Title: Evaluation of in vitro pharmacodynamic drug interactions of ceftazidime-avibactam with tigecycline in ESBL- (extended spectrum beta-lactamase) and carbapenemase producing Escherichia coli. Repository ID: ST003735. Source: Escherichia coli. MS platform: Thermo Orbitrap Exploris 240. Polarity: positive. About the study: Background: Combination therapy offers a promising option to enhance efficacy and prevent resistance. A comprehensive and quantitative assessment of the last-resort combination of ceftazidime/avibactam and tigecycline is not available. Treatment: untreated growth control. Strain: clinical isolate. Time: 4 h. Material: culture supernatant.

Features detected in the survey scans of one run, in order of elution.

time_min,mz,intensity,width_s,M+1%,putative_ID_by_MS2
4.06,122.0810,8.9e6,31,-,
4.12,231.1699,1.1e8,7,-,
4.12,265.1543,6.7e7,16,16,
4.12,86.0963,3.0e7,14,-,C5H12N+
4.12,326.2070,2.5e7,34,16,C16H28N3O4+
4.12,104.1068,2.2e7,4,7,
4.12,510.3279,1.8e7,20,28,
4.12,360.1914,1.1e7,39,-,
4.12,70.0650,8.4e6,6,-,
4.12,332.3308,7.4e6,12,-,C23H42N [M]+
4.15,229.1465,8.0e6,15,-,
4.18,229.1543,1.1e9,10,-,
4.18,132.1017,6.4e7,14,-,C6H14NO2+
4.20,263.1422,2.5e7,16,11,C11H23N2O3S+
4.25,70.0650,9.3e6,9,5,
4.25,70.0637,7.8e6,20,6,
4.26,229.1543,1.3e9,5,-,
4.28,132.1017,6.8e7,6,-,
4.28,394.2333,1.7e7,15,22,
4.28,622.3799,1.0e7,13,35,C31H52N5O8+
4.29,86.0963,2.9e7,10,-,C5H12N+
4.31,229.1543,1.4e9,14,12,
4.31,230.1515,1.1e7,26,-,
4.31,70.0650,1.0e7,20,6,
4.32,116.0704,1.3e7,4,-,
4.32,276.1703,1.1e7,15,19,C15H22N3O2+
4.34,229.1602,9.9e6,26,12,
4.39,132.1017,8.3e7,7,-,
4.42,514.3228,2.6e7,20,27,C24H44N5O7+
4.48,132.1017,1.2e8,5,-,
4.49,242.1860,1.3e8,11,11,C12H24N3O2+
4.49,229.1474,7.4e6,8,-,
4.51,470.2968,1.3e7,18,23,C22H40N5O6+
4.51,573.3962,9.8e6,11,33,
4.53,231.1125,1.2e7,9,16,
4.56,86.0963,5.9e7,5,-,C5H12N+
4.57,332.2176,3.9e7,22,-,C15H30N3O5+
4.59,132.1018,1.5e8,4,-,C6H14NO2+
4.60,116.0705,1.7e7,19,-,
4.62,132.1017,1.6e8,4,-,C6H14NO2+
